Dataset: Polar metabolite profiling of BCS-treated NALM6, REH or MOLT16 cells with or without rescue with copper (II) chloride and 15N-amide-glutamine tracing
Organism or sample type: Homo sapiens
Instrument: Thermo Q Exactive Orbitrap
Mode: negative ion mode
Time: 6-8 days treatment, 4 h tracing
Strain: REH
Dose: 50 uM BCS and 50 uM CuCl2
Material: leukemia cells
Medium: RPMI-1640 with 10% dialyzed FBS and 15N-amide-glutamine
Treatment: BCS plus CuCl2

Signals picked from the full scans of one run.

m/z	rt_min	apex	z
825.395	19.04	2.6e5	-
349.390	19.04	2.2e5	-
189.008	19.04	2.1e5	-
972.683	19.04	2.0e5	-
295.036	19.04	2.0e5	-
123.005	19.04	2.0e5	-
661.450	19.04	2.0e5	-
449.862	19.04	1.9e5	-
143.109	19.04	1.7e5	-
560.817	19.06	5.2e5	-
400.846	19.06	4.9e5	-
420.865	19.06	2.5e5	-
652.790	19.07	2.2e6	-
844.722	19.07	2.1e6	1
526.829	19.07	1.7e6	-
376.907	19.07	1.5e6	-
666.282	19.07	1.2e6	2
767.414	19.07	1.2e6	-
686.278	19.07	1.1e6	-
739.260	19.07	1.0e6	-
277.925	19.07	9.4e5	-
613.299	19.07	9.1e5	-
256.927	19.07	8.0e5	-
482.872	19.07	7.4e5	-
696.772	19.07	6.2e5	-
944.021	19.07	5.6e5	-
237.933	19.07	4.8e5	-
343.897	19.07	4.1e5	-
163.995	19.07	4.1e5	-
792.742	19.07	4.0e5	-
454.352	19.07	3.9e5	-
315.402	19.07	3.7e5	-
408.884	19.07	3.3e5	-
103.414	19.07	2.9e5	-
732.427	19.07	2.8e5	-
73.978	19.07	2.7e5	-
246.943	19.07	2.5e5	-
684.109	19.07	2.5e5	-
91.638	19.07	2.2e5	-
100.219	19.07	2.2e5	-
354.860	19.07	2.1e5	-
82.087	19.07	1.9e5	-
417.862	19.07	1.7e5	-
270.943	19.08	2.1e6	-
310.936	19.08	1.6e6	-
416.900	19.08	1.2e6	-
654.789	19.08	9.2e5	-
522.864	19.08	4.0e5	-
481.888	19.08	2.4e5	-
96.988	19.09	2.2e6	-
336.901	19.09	1.8e6	-
82.975	19.09	1.7e6	-
802.738	19.09	1.1e6	-
864.719	19.09	8.6e5	-
171.962	19.09	7.4e5	-
91.640	19.09	5.7e5	-
362.892	19.09	5.3e5	-
932.696	19.09	4.9e5	-
878.210	19.09	4.9e5	-
185.977	19.09	4.9e5	-
116.964	19.09	3.5e5	-
673.796	19.09	2.9e5	-
790.073	19.09	2.7e5	-
334.870	19.09	2.6e5	-
354.893	19.09	2.5e5	-
648.119	19.09	2.5e5	-
386.881	19.09	1.8e5	-
335.063	19.09	1.8e5	-
560.316	19.11	1.0e6	-
580.313	19.11	5.2e5	-
375.923	19.11	4.2e5	-
272.922	19.11	2.2e6	-
309.951	19.11	1.9e6	-
908.708	19.11	1.8e6	1
877.708	19.11	1.8e6	-
950.687	19.11	1.3e6	-
758.754	19.11	1.2e6	-
484.851	19.11	1.1e6	-
970.683	19.11	9.7e5	-
983.673	19.11	9.4e5	-
190.956	19.11	7.7e5	-
508.836	19.11	7.6e5	-
686.778	19.11	6.6e5	-
633.796	19.11	6.1e5	-
156.956	19.11	6.1e5	-
134.975	19.11	5.9e5	-
296.919	19.11	5.7e5	-
334.913	19.11	5.7e5	-
228.948	19.11	4.8e5	-
402.884	19.11	4.7e5	-
803.405	19.11	3.9e5	-
692.783	19.11	3.3e5	-
898.708	19.11	3.3e5	-
378.886	19.11	3.2e5	-
229.026	19.11	3.2e5	-
334.924	19.11	2.7e5	-
588.836	19.11	2.4e5	-
498.820	19.11	2.1e5	-
931.025	19.11	2.0e5	-
73.728	19.11	1.8e5	-
460.824	19.11	1.8e5	-
402.372	19.13	1.8e5	-
230.937	19.14	2.1e6	-
789.404	19.14	1.1e6	-
719.263	19.14	8.4e5	-
873.378	19.14	7.6e5	-
228.942	19.14	6.9e5	-
866.718	19.14	3.4e5	-
335.398	19.14	3.2e5	-
82.973	19.14	3.1e5	-
527.331	19.14	3.0e5	-
813.737	19.14	2.7e5	-
306.922	19.14	2.5e5	-
590.816	19.14	2.2e5	-
369.386	19.14	2.2e5	-
367.907	19.14	2.1e5	-
161.954	19.14	2.1e5	-
102.991	19.14	2.0e5	-
83.726	19.14	1.9e5	-
254.929	19.14	1.7e5	-
294.890	19.16	3.3e5	-
480.854	19.16	1.0e6	-
633.296	19.16	1.0e6	-
772.245	19.16	8.3e5	-
754.083	19.16	8.2e5	-
270.929	19.16	7.0e5	-
789.739	19.16	3.8e5	-
825.061	19.16	3.7e5	-
966.012	19.16	3.7e5	-
182.924	19.16	3.2e5	-
697.106	19.16	2.9e5	-
168.963	19.16	2.8e5	-
315.903	19.16	2.7e5	-
150.964	19.16	2.4e5	-
896.037	19.16	2.1e5	-
140.935	19.16	2.0e5	-
388.888	19.16	1.9e5	-
182.990	19.16	1.7e5	-
454.853	19.16	1.6e5	-
403.878	19.16	1.5e5	-
478.858	19.18	1.7e5	-
732.093	19.19	9.8e5	-
860.047	19.19	8.9e5	-
162.906	19.19	4.7e5	-
580.814	19.19	4.3e5	-
384.876	19.19	3.0e5	-
220.920	19.19	2.5e5	-
394.852	19.19	2.0e5	-
101.990	19.19	1.9e5	-
334.736	19.19	1.6e5	-
412.887	19.19	1.5e5	-
228.955	19.19	1.5e5	-
792.242	19.21	6.1e5	-
164.979	19.21	5.5e5	-
803.070	19.21	2.9e5	-
707.771	19.21	2.7e5	-
79.865	19.21	2.5e5	-
188.957	19.21	2.0e5	-
860.716	19.21	1.9e5	-
655.291	19.21	1.8e5	2
719.095	19.21	1.5e5	-
163.018	19.23	3.6e5	-
966.346	19.23	2.0e5	-
268.940	19.23	1.6e5	-
123.005	19.23	1.5e5	-
295.041	19.23	1.5e5	-
372.894	19.26	2.9e5	-
155.002	19.26	1.6e5	-
122.933	19.26	1.6e5	-
817.398	19.28	2.2e5	-
792.743	19.28	1.6e5	-
124.003	19.31	4.0e5	-
188.932	19.31	3.2e5	-
303.903	19.31	1.5e5	-
229.024	19.33	2.0e5	-
162.973	19.33	1.5e5	-
162.969	19.36	5.4e5	-
979.343	19.36	3.3e5	-
228.917	19.36	1.9e5	-
825.394	19.36	1.7e5	-
123.972	19.38	3.6e5	-
163.016	19.38	2.5e5	-
760.752	19.40	1.6e5	-
873.713	19.43	1.7e5	-
162.907	19.45	1.8e5	-
803.070	19.48	1.8e5	-
852.711	19.53	2.0e5	-
772.744	19.53	1.5e5	-
693.763	19.58	3.0e5	1
779.731	19.58	2.3e5	1
799.728	19.58	2.2e5	1
794.729	19.58	1.8e5	-
640.781	19.60	2.6e5	1
726.749	19.60	3.0e5	-
746.745	19.60	2.8e5	-
832.713	19.60	2.1e5	-
587.799	19.60	1.9e5	1
885.696	19.60	1.5e5	-
673.767	19.62	3.1e5	1
620.785	19.62	3.1e5	1
567.802	19.62	2.1e5	1
408.856	19.63	5.6e5	1
840.700	19.63	4.2e5	1
946.665	19.63	2.3e5	-
754.731	19.63	1.9e5	-
787.718	19.63	1.5e5	-
628.772	19.65	4.6e5	1
375.870	19.65	4.1e5	1
562.800	19.65	2.3e5	1
648.768	19.65	1.7e5	-
355.873	19.65	4.3e5	-
734.736	19.65	3.7e5	-
681.754	19.65	2.4e5	1
701.750	19.65	2.1e5	-
456.835	19.67	6.8e5	-
522.807	19.67	4.3e5	-
310.878	19.68	2.0e6	-
416.843	19.68	1.5e6	1
350.871	19.68	1.5e6	1
856.675	19.68	2.4e5	-
363.860	19.68	2.2e5	1
750.709	19.68	2.0e5	-
689.741	19.68	2.0e5	1
383.857	19.68	1.9e5	1
636.759	19.68	1.6e5	1
578.774	19.70	1.9e5	1
644.746	19.70	3.1e5	1
424.830	19.70	2.6e5	1
872.649	19.70	1.8e5	-
538.781	19.72	3.1e5	1
472.809	19.73	4.8e5	-
660.720	19.73	2.1e5	1
432.816	19.75	9.5e5	1
366.845	19.75	9.6e5	1
440.804	19.75	1.6e5	1
139.977	19.78	1.0e6	-
554.755	19.78	2.9e5	1
676.693	19.78	1.6e5	1
488.783	19.80	3.7e5	1
570.729	19.80	2.5e5	-
692.668	19.80	1.6e5	1
450.788	19.82	1.5e5	-
99.009	19.85	3.3e5	-
